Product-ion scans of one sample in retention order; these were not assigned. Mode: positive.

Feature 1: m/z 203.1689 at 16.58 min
95.0861, 999 / 93.0703, 545 / 81.0697, 500 / 109.1018, 465 / 67.0542, 419 / 107.0864, 371 / 123.1180, 276 / 121.1012, 228 / 79.0546, 209 / 119.0861, 196 / 105.0708, 181 / 91.0544, 177 / 69.0697, 167 / 135.1159, 144 / 149.1318, 135 / 147.1173, 109 / 77.0406, 82 / 133.0999, 73

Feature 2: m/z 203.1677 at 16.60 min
95.0861, 999 / 81.0707, 561 / 119.0856, 531 / 93.0695, 515 / 109.1010, 515 / 107.0864, 480 / 67.0543, 457 / 105.0691, 435 / 91.0548, 337 / 123.1166, 255 / 121.1023, 249 / 79.0544, 243 / 147.1176, 233 / 69.0694, 217 / 135.1173, 150 / 149.1331, 132 / 77.0384, 89 / 133.1030, 88

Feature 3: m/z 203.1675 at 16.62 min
95.0856, 999 / 119.0856, 823 / 105.0703, 602 / 81.0701, 588 / 93.0704, 580 / 109.1012, 578 / 67.0545, 471 / 107.0859, 468 / 91.0555, 414 / 123.1171, 375 / 79.0536, 329 / 121.1014, 310 / 147.1180, 272 / 69.0703, 211 / 133.1009, 195 / 149.1317, 161 / 135.1174, 153 / 77.0369, 104

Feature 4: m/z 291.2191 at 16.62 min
147.1171, 999 / 203.1803, 691 / 109.1027, 336 / 105.0699, 293 / 119.0853, 260 / 121.1016, 221 / 95.0877, 210 / 133.1032, 184 / 107.0874, 148 / 161.1330, 139 / 91.0550, 132 / 123.1196, 101 / 204.1843, 101 / 81.0707, 79 / 122.1073, 77 / 148.1213, 64 / 93.0727, 57 / 149.1332, 49

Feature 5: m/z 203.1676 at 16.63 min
95.0858, 999 / 119.0854, 880 / 105.0698, 750 / 109.1016, 693 / 81.0700, 689 / 93.0699, 627 / 91.0548, 498 / 107.0854, 489 / 147.1178, 424 / 67.0547, 390 / 121.1014, 316 / 123.1170, 296 / 133.1015, 263 / 79.0548, 223 / 69.0691, 160 / 135.1164, 141 / 145.1003, 130 / 120.0886, 105

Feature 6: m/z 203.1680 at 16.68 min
95.0855, 999 / 119.0861, 893 / 105.0709, 661 / 81.0699, 626 / 109.1010, 588 / 93.0708, 503 / 67.0545, 428 / 107.0848, 374 / 147.1168, 340 / 121.1015, 285 / 91.0551, 277 / 79.0545, 261 / 123.1174, 241 / 133.1021, 168 / 69.0696, 145 / 135.1180, 129 / 149.1309, 126 / 145.1003, 118

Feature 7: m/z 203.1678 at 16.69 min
95.0857, 999 / 119.0853, 801 / 81.0696, 669 / 105.0706, 621 / 109.1015, 567 / 93.0705, 548 / 67.0540, 483 / 91.0546, 415 / 107.0852, 328 / 147.1179, 327 / 121.1017, 318 / 123.1175, 251 / 133.1009, 237 / 79.0548, 219 / 135.1169, 189 / 149.1332, 164 / 69.0695, 147 / 145.1011, 116

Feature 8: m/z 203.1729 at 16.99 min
121.1017, 999 / 93.0707, 931 / 81.0697, 670 / 107.0850, 437 / 95.0870, 397 / 109.1017, 390 / 119.0853, 386 / 79.0546, 342 / 105.0689, 317 / 91.0555, 292 / 67.0536, 268 / 123.1154, 262 / 149.1359, 213 / 69.0678, 207 / 147.1160, 179 / 77.0371, 147 / 133.1022, 115 / 106.0759, 68

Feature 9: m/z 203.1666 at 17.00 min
93.0709, 999 / 121.1017, 943 / 81.0696, 606 / 107.0848, 369 / 79.0541, 368 / 95.0856, 323 / 105.0710, 292 / 119.0837, 280 / 91.0539, 240 / 109.1008, 230 / 123.1186, 225 / 69.0697, 211 / 147.1170, 168 / 67.0563, 143 / 77.0371, 130 / 149.1331, 128 / 135.1157, 117 / 133.1044, 66

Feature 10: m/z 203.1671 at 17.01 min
121.1011, 999 / 93.0704, 977 / 81.0696, 536 / 95.0848, 473 / 107.0868, 386 / 105.0719, 381 / 67.0544, 282 / 109.1003, 280 / 91.0547, 264 / 119.0852, 228 / 79.0539, 208 / 123.1166, 129 / 147.1162, 127 / 133.1008, 125 / 149.1376, 121 / 69.0703, 114 / 135.1148, 87 / 120.0870, 82

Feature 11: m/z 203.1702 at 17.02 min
121.1018, 999 / 93.0722, 768 / 95.0850, 617 / 81.0707, 530 / 105.0706, 432 / 91.0545, 428 / 107.0847, 380 / 79.0538, 316 / 119.0842, 312 / 109.1015, 300 / 67.0540, 283 / 147.1177, 200 / 123.1169, 186 / 149.1311, 147 / 133.0961, 90 / 135.1158, 78 / 77.0387, 73 / 69.0687, 72

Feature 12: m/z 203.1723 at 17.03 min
93.0699, 999 / 81.0694, 703 / 121.1022, 695 / 95.0857, 662 / 119.0844, 475 / 91.0554, 430 / 107.0859, 389 / 105.0718, 387 / 79.0528, 306 / 123.1164, 257 / 109.0999, 222 / 67.0550, 219 / 147.1189, 171 / 133.1000, 168 / 135.1160, 143 / 77.0413, 126 / 69.0718, 116 / 149.1315, 104

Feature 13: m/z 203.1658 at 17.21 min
121.1024, 999 / 93.0706, 888 / 81.0700, 647 / 95.0853, 419 / 105.0704, 360 / 107.0853, 343 / 109.1022, 311 / 91.0557, 277 / 79.0541, 268 / 119.0866, 253 / 67.0530, 174 / 149.1321, 174 / 147.1167, 145 / 69.0699, 141 / 77.0396, 141 / 133.1014, 131 / 135.1185, 128 / 123.1196, 125

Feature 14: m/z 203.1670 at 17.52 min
95.0857, 999 / 109.1006, 547 / 119.0856, 462 / 81.0695, 452 / 105.0710, 443 / 93.0708, 391 / 147.1149, 346 / 91.0546, 330 / 107.0853, 280 / 121.1017, 261 / 67.0564, 253 / 145.1001, 225 / 133.0986, 224 / 123.1194, 192 / 173.1326, 152 / 79.0530, 145 / 96.0873, 130 / 161.1304, 116

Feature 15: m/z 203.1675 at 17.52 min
95.0862, 999 / 105.0701, 521 / 119.0838, 448 / 81.0692, 418 / 147.1174, 365 / 67.0538, 337 / 109.1017, 279 / 93.0691, 273 / 91.0542, 229 / 123.1159, 194 / 79.0536, 185 / 121.1004, 180 / 133.1002, 158 / 107.0839, 155 / 145.1057, 139 / 173.1322, 137 / 69.0684, 120 / 161.1309, 89

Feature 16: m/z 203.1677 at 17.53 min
95.0862, 999 / 81.0698, 475 / 105.0704, 461 / 119.0857, 457 / 109.1024, 347 / 67.0546, 327 / 147.1170, 321 / 93.0697, 248 / 91.0540, 183 / 121.1005, 174 / 133.1024, 161 / 107.0859, 156 / 123.1161, 140 / 131.0859, 107 / 173.1339, 103 / 69.0698, 99 / 145.1040, 94 / 96.0900, 89

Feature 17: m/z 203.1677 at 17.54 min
95.0856, 999 / 81.0696, 325 / 109.1007, 322 / 105.0706, 321 / 119.0850, 295 / 147.1181, 257 / 67.0547, 236 / 123.1152, 232 / 133.1029, 176 / 93.0712, 167 / 107.0857, 166 / 173.1325, 162 / 91.0542, 149 / 79.0538, 94 / 121.1034, 94 / 145.1012, 83 / 188.1568, 81 / 160.1275, 64

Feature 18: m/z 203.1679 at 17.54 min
95.0859, 999 / 105.0704, 564 / 81.0699, 402 / 119.0856, 374 / 147.1171, 356 / 67.0544, 320 / 109.1020, 320 / 93.0700, 244 / 133.1014, 211 / 91.0538, 207 / 123.1157, 198 / 121.1014, 184 / 145.1010, 156 / 107.0864, 148 / 173.1357, 124 / 79.0544, 107 / 160.1254, 96 / 161.1343, 91

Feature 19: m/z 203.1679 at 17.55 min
95.0858, 999 / 105.0704, 451 / 109.1012, 377 / 119.0862, 346 / 81.0702, 340 / 67.0540, 330 / 147.1174, 314 / 123.1177, 241 / 93.0710, 193 / 145.1009, 180 / 133.1013, 176 / 91.0537, 161 / 107.0857, 156 / 121.1016, 149 / 173.1330, 127 / 79.0535, 100 / 188.1569, 84 / 69.0690, 72

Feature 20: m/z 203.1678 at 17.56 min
95.0858, 999 / 105.0709, 475 / 119.0851, 401 / 81.0697, 378 / 147.1173, 332 / 109.1017, 316 / 67.0543, 277 / 133.1014, 206 / 123.1157, 193 / 91.0546, 179 / 93.0705, 158 / 121.1003, 147 / 173.1331, 142 / 107.0863, 136 / 145.1035, 136 / 79.0548, 122 / 69.0687, 81 / 96.0882, 65

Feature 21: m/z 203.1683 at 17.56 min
95.0860, 999 / 105.0704, 476 / 119.0860, 368 / 81.0703, 362 / 109.1013, 362 / 147.1172, 358 / 67.0543, 259 / 93.0703, 200 / 123.1168, 189 / 133.1008, 167 / 121.1018, 162 / 173.1314, 134 / 91.0535, 129 / 107.0858, 121 / 79.0547, 118 / 145.1026, 103 / 161.1330, 77 / 69.0699, 73

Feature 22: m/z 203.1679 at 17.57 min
95.0858, 999 / 105.0698, 491 / 81.0697, 402 / 109.1015, 374 / 147.1182, 361 / 119.0864, 349 / 67.0536, 304 / 123.1175, 217 / 93.0699, 175 / 91.0542, 172 / 133.1018, 169 / 145.1011, 159 / 173.1344, 142 / 79.0541, 137 / 121.1005, 136 / 107.0853, 120 / 188.1571, 94 / 96.0904, 78

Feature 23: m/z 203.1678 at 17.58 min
95.0863, 999 / 105.0703, 408 / 81.0700, 363 / 119.0851, 353 / 147.1173, 341 / 109.1011, 324 / 67.0544, 306 / 123.1179, 208 / 133.1012, 181 / 93.0699, 163 / 145.1003, 161 / 173.1318, 147 / 91.0551, 147 / 121.1005, 136 / 107.0862, 124 / 79.0551, 116 / 188.1562, 98 / 160.1241, 81

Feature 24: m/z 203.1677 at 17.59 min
95.0860, 999 / 105.0704, 437 / 119.0856, 353 / 81.0697, 335 / 147.1170, 302 / 109.1016, 301 / 67.0535, 265 / 123.1177, 204 / 93.0701, 187 / 133.1002, 167 / 145.1017, 156 / 91.0556, 142 / 121.1020, 136 / 107.0873, 119 / 173.1355, 112 / 79.0555, 109 / 188.1579, 79 / 161.1324, 78

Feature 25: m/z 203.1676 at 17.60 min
95.0861, 999 / 105.0702, 453 / 119.0854, 389 / 81.0696, 360 / 109.1005, 336 / 147.1167, 322 / 67.0548, 283 / 123.1159, 220 / 107.0864, 173 / 133.1019, 167 / 91.0555, 152 / 145.1024, 137 / 93.0699, 135 / 121.1026, 131 / 173.1320, 120 / 79.0550, 101 / 131.0853, 82 / 69.0706, 76

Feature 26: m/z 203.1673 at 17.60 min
95.0860, 999 / 119.0856, 420 / 105.0705, 413 / 81.0695, 394 / 109.1010, 381 / 147.1169, 311 / 67.0540, 245 / 123.1170, 224 / 93.0704, 193 / 91.0544, 168 / 145.0991, 164 / 173.1316, 143 / 133.1022, 142 / 79.0543, 139 / 121.1018, 117 / 107.0865, 99 / 188.1581, 96 / 160.1257, 84

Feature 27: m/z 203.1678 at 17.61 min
95.0857, 999 / 105.0713, 548 / 119.0865, 421 / 81.0695, 391 / 147.1178, 351 / 109.1014, 350 / 67.0545, 287 / 123.1167, 230 / 93.0708, 174 / 133.1008, 166 / 173.1330, 152 / 145.1021, 148 / 121.1024, 146 / 79.0542, 145 / 91.0562, 139 / 107.0860, 126 / 188.1544, 113 / 69.0696, 87

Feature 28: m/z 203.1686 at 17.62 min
95.0856, 999 / 105.0702, 381 / 119.0859, 359 / 81.0695, 340 / 147.1181, 313 / 67.0536, 283 / 109.1012, 280 / 123.1167, 161 / 133.1017, 152 / 121.1007, 143 / 93.0715, 137 / 173.1336, 126 / 91.0538, 122 / 145.1008, 121 / 107.0860, 118 / 160.1254, 87 / 69.0702, 86 / 79.0551, 80

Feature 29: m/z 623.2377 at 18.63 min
605.2340, 999 / 606.2359, 408 / 621.3402, 192 / 123.1151, 182

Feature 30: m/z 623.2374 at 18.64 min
605.2485, 999 / 606.2522, 307 / 546.1617, 158 / 545.2314, 155

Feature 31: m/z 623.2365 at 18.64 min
605.2369, 999 / 606.2417, 598 / 545.2576, 415 / 573.1935, 348 / 529.2986, 263 / 607.2541, 241 / 607.3644, 219

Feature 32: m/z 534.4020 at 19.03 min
203.1822, 999 / 219.1732, 566 / 147.1180, 190 / 220.1776, 126 / 204.1821, 118 / 421.3304, 109 / 201.1679, 91 / 237.1912, 82 / 109.1074, 79 / 95.0861, 72 / 205.1914, 66 / 119.0848, 65 / 107.0824, 64 / 125.0998, 62 / 202.1974, 56 / 263.1999, 56 / 264.1754, 56 / 238.1862, 55

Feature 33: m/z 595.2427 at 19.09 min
535.2297, 999 / 230.1819, 587

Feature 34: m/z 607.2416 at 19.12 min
579.2745, 999 / 127.1504, 862 / 547.2339, 821 / 217.1885, 766 / 547.2963, 752 / 549.3068, 684

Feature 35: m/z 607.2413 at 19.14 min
547.2485, 999 / 548.2238, 643 / 447.1614, 403 / 547.3787, 403 / 579.2945, 380

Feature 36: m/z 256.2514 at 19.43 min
88.0764, 999 / 102.0931, 654 / 71.0872, 292 / 74.0616, 240 / 69.0706, 205 / 100.0740, 160 / 116.1102, 133 / 71.0477, 112 / 85.1003, 103 / 109.0997, 97 / 201.2445, 93 / 70.0675, 92 / 83.0815, 88

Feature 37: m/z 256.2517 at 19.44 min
88.0754, 999 / 102.0925, 712 / 74.0600, 372 / 116.1043, 252 / 69.0683, 227 / 83.0861, 170 / 71.0837, 160 / 114.0933, 104 / 149.1356, 100 / 81.0717, 96 / 100.0732, 96 / 67.0555, 93 / 89.0832, 93 / 85.1013, 89 / 130.1227, 79 / 144.1423, 78 / 95.0942, 75 / 72.0438, 70

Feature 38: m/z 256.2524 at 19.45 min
88.0761, 999 / 102.0919, 544 / 74.0591, 328 / 116.1071, 206 / 71.0864, 172 / 97.1028, 129 / 83.0848, 78 / 71.0483, 64 / 86.0629, 60 / 85.1016, 60 / 69.0694, 57 / 131.0936, 56 / 97.0621, 55 / 114.0955, 54 / 103.0912, 48 / 100.0748, 47

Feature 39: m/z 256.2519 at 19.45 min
88.0767, 999 / 102.0917, 861 / 71.0841, 356 / 74.0605, 332 / 116.1097, 240 / 83.0865, 185 / 69.0697, 158 / 144.1388, 139 / 85.0633, 127 / 97.1005, 118 / 85.1032, 104 / 71.0512, 94 / 130.1238, 94 / 200.2052, 94 / 86.0579, 91 / 81.0696, 78 / 98.1023, 76 / 100.0754, 68

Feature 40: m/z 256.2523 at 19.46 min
88.0755, 999 / 102.0914, 503 / 74.0605, 286 / 116.1076, 251 / 130.1233, 135 / 71.0867, 132 / 83.0836, 116 / 97.1051, 107 / 114.0938, 95 / 144.1378, 77 / 69.0692, 76 / 85.1003, 73 / 103.0973, 64 / 172.1706, 55 / 72.0913, 54 / 100.0720, 54 / 214.2079, 52 / 83.0491, 52

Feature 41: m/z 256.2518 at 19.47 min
88.0756, 999 / 102.0919, 499 / 116.1068, 168 / 74.0600, 165 / 71.0879, 162 / 130.1202, 115 / 69.0697, 105 / 83.0862, 85 / 85.1028, 83 / 89.0812, 47 / 72.0786, 46 / 97.1001, 46 / 100.0765, 44 / 172.1702, 43 / 67.0541, 36 / 103.0945, 34 / 86.1041, 33 / 57.0761, 32

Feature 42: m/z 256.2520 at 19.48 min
88.0758, 999 / 102.0927, 452 / 116.1084, 232 / 74.0599, 210 / 71.0849, 148 / 69.0691, 136 / 85.1005, 116 / 100.0763, 81 / 97.0656, 75 / 95.0867, 74 / 186.1827, 69 / 83.0853, 61 / 97.1019, 57 / 130.1208, 53 / 158.1518, 50 / 84.0827, 48 / 109.1030, 48 / 200.2089, 38

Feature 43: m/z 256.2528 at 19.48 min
88.0764, 999 / 102.0931, 733 / 74.0605, 246 / 130.1217, 135 / 116.1083, 134 / 71.0861, 122 / 69.0694, 105 / 85.1028, 101 / 81.0691, 93 / 97.0647, 85 / 97.1047, 85 / 71.0479, 80 / 83.0851, 75 / 144.1376, 61 / 85.0663, 48 / 95.0822, 41 / 89.0791, 37 / 100.0759, 37

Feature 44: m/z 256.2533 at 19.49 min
88.0768, 999 / 102.0919, 535 / 74.0609, 323 / 71.0849, 273 / 116.1109, 184 / 69.0686, 176 / 144.1398, 119 / 85.1034, 113 / 130.1237, 98 / 158.1503, 90 / 97.1014, 84 / 71.0485, 63 / 95.0874, 59 / 72.0823, 57 / 100.0814, 57 / 172.1754, 54 / 109.0972, 50 / 102.1239, 49

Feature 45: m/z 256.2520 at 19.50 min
88.0754, 999 / 102.0924, 780 / 83.0857, 271 / 71.0837, 258 / 116.1056, 211 / 74.0606, 210 / 69.0684, 163 / 100.0788, 96 / 130.1237, 90 / 71.0486, 88 / 85.1000, 80 / 72.0416, 75 / 89.0772, 69 / 81.0704, 65 / 186.1840, 58 / 109.1004, 52 / 93.0664, 46 / 97.1042, 46

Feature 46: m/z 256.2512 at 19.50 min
88.0756, 999 / 102.0932, 694 / 74.0601, 274 / 116.1070, 222 / 83.0841, 199 / 69.0691, 161 / 71.0875, 147 / 71.0489, 131 / 100.0777, 131 / 97.0998, 98 / 85.1056, 81 / 111.0793, 70 / 103.0912, 68 / 81.0723, 65 / 172.1662, 65 / 114.0917, 64 / 130.1260, 63 / 79.0494, 61

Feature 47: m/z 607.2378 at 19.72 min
547.2280, 999 / 548.2419, 617 / 85.0628, 382

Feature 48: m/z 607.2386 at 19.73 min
547.2352, 999 / 271.2342, 214 / 447.3112, 214

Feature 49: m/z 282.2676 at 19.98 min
69.0699, 999 / 83.0848, 971 / 97.1008, 552 / 81.0701, 413 / 114.0912, 400 / 97.0655, 365 / 95.0848, 313 / 100.0751, 278 / 71.0860, 273 / 67.0545, 268 / 86.0598, 240 / 93.0689, 239 / 111.0802, 223 / 107.0849, 222 / 121.1018, 218 / 135.1182, 172 / 111.1169, 166 / 109.1025, 139

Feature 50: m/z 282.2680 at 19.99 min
83.0857, 999 / 69.0700, 967 / 97.1020, 676 / 81.0696, 493 / 114.0908, 399 / 71.0851, 354 / 100.0753, 339 / 95.0859, 324 / 97.0657, 320 / 111.0812, 291 / 121.1014, 276 / 86.0598, 255 / 109.1005, 252 / 107.0856, 251 / 85.1012, 249 / 67.0539, 242 / 93.0719, 222 / 135.1172, 187

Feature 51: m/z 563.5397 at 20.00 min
282.2801, 999 / 283.2872, 227 / 265.2548, 125 / 247.2423, 71 / 266.2671, 51 / 267.2397, 45 / 114.0907, 38 / 97.1024, 37 / 83.0852, 36 / 125.1128, 33 / 139.1088, 33 / 121.1070, 31

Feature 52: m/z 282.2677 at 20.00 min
69.0698, 999 / 83.0861, 747 / 97.1017, 628 / 71.0845, 300 / 100.0761, 298 / 81.0697, 288 / 95.0856, 277 / 114.0926, 243 / 93.0704, 239 / 97.0651, 236 / 111.1174, 203 / 111.0809, 199 / 86.0607, 178 / 109.1000, 178 / 107.0870, 175 / 67.0546, 171 / 135.1195, 163 / 79.0547, 161

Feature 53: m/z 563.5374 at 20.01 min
282.2789, 999 / 283.2873, 216 / 247.2378, 125 / 265.2526, 75 / 111.1164, 37 / 284.2844, 33 / 135.1168, 32 / 184.1699, 31 / 128.1050, 28 / 114.0913, 27 / 248.2472, 25 / 212.2113, 23 / 125.1362, 22 / 266.2567, 22 / 163.1483, 20

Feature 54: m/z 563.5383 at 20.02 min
282.2790, 999 / 283.2811, 234 / 265.2498, 134 / 247.2399, 47 / 97.0994, 31 / 195.1725, 26 / 81.0701, 26 / 248.2442, 24 / 284.2862, 24 / 266.2587, 22 / 100.0748, 21 / 177.1606, 21

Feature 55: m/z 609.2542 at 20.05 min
282.2758, 999 / 591.2501, 732 / 591.4452, 485

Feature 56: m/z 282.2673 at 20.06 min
83.0858, 999 / 69.0703, 859 / 97.1029, 617 / 95.0860, 326 / 100.0767, 306 / 114.0924, 257 / 81.0698, 257 / 97.0646, 227 / 111.1169, 225 / 71.0854, 210 / 107.0867, 203 / 86.0606, 188 / 109.1007, 187 / 121.1017, 182 / 67.0529, 177 / 135.1187, 164 / 128.1065, 158 / 111.0816, 158

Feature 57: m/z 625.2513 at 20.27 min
607.2784, 999 / 538.2545, 986 / 565.2646, 537 / 521.2462, 480 / 608.3001, 386 / 566.2482, 379 / 581.3044, 348 / 493.2789, 335 / 623.2658, 335 / 581.3871, 316 / 539.2849, 310

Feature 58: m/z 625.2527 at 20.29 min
565.2397, 999 / 566.2640, 961 / 538.2723, 785 / 581.2671, 675 / 521.2617, 404 / 539.2556, 396 / 607.2634, 335 / 608.2607, 316 / 582.3525, 278 / 607.3740, 267 / 504.2849, 233 / 478.2458, 206 / 566.3559, 206 / 567.2390, 198

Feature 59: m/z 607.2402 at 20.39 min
110.5059, 999 / 547.2560, 840

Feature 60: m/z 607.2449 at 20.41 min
547.1946, 999

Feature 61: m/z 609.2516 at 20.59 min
592.2608, 999 / 591.2587, 952 / 592.3293, 784 / 593.2403, 560 / 488.1682, 551

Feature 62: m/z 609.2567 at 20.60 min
591.2618, 999 / 592.2792, 379 / 559.2211, 274 / 531.3151, 215

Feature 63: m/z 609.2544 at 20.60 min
591.2592, 999 / 592.2660, 545 / 559.2342, 248 / 578.2523, 207 / 531.2325, 130 / 593.2579, 130 / 305.2231, 99

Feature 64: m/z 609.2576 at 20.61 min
591.2678, 999 / 592.2647, 249 / 593.2751, 249 / 531.2359, 136 / 551.2618, 81

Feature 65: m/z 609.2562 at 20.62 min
591.2662, 999 / 592.2623, 332 / 531.2437, 156 / 559.2277, 123 / 550.2409, 94 / 593.2497, 91 / 532.2778, 76 / 549.2485, 61 / 549.3093, 52 / 560.2444, 52

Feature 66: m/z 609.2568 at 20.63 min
591.2598, 999 / 592.2673, 300 / 559.2416, 115 / 531.2513, 100 / 593.2722, 86 / 607.2542, 60 / 592.4648, 59 / 593.3271, 52

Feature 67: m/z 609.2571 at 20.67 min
591.2582, 999 / 592.2645, 331 / 531.2355, 129 / 559.2288, 89 / 550.2448, 78 / 593.2614, 50

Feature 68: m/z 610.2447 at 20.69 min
591.2593, 999 / 592.2640, 347 / 531.2473, 110 / 559.2427, 88 / 532.2396, 76 / 593.3172, 74 / 593.2651, 71 / 532.2931, 69 / 577.2475, 63 / 591.4581, 59 / 578.2354, 56 / 549.2636, 54 / 592.4417, 52 / 550.2572, 51

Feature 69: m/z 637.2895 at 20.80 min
581.2466, 999 / 582.2461, 387 / 525.1854, 170 / 393.0862, 72 / 583.2365, 66 / 576.7565, 63 / 581.3983, 57 / 449.1160, 56

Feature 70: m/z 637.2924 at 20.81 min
581.2394, 999 / 582.2585, 291 / 525.1789, 145 / 393.0865, 94 / 583.2590, 73 / 526.1592, 47 / 361.3897, 45

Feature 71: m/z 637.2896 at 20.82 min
581.2435, 999 / 582.2422, 279 / 525.1713, 167 / 393.1032, 60 / 583.2534, 50 / 526.1696, 46 / 239.0420, 45 / 295.1568, 40 / 525.3532, 35 / 627.2843, 32 / 227.0498, 30

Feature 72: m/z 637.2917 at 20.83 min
581.2419, 999 / 582.2559, 229 / 393.0858, 125 / 525.1887, 84 / 583.2430, 75 / 337.0271, 31

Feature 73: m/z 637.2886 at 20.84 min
581.2416, 999 / 582.2484, 242 / 525.1844, 92 / 393.0800, 58 / 583.2606, 55 / 581.4463, 40 / 525.2429, 39 / 337.0262, 38 / 195.2125, 32 / 313.2698, 31 / 295.1638, 24 / 582.4357, 23

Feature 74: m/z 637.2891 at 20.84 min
581.2421, 999 / 582.2482, 265 / 393.0836, 121 / 525.1809, 74 / 582.3594, 70 / 583.2472, 63 / 581.4627, 48 / 581.5336, 40 / 337.0251, 40

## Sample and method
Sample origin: Eremophila youngii
MS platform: micrOTOF-Q II
Preparation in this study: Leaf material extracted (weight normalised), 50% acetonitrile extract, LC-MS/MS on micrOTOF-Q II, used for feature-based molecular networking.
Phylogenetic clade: h3
Material: leaf extract
Setting: eremean
Dataset: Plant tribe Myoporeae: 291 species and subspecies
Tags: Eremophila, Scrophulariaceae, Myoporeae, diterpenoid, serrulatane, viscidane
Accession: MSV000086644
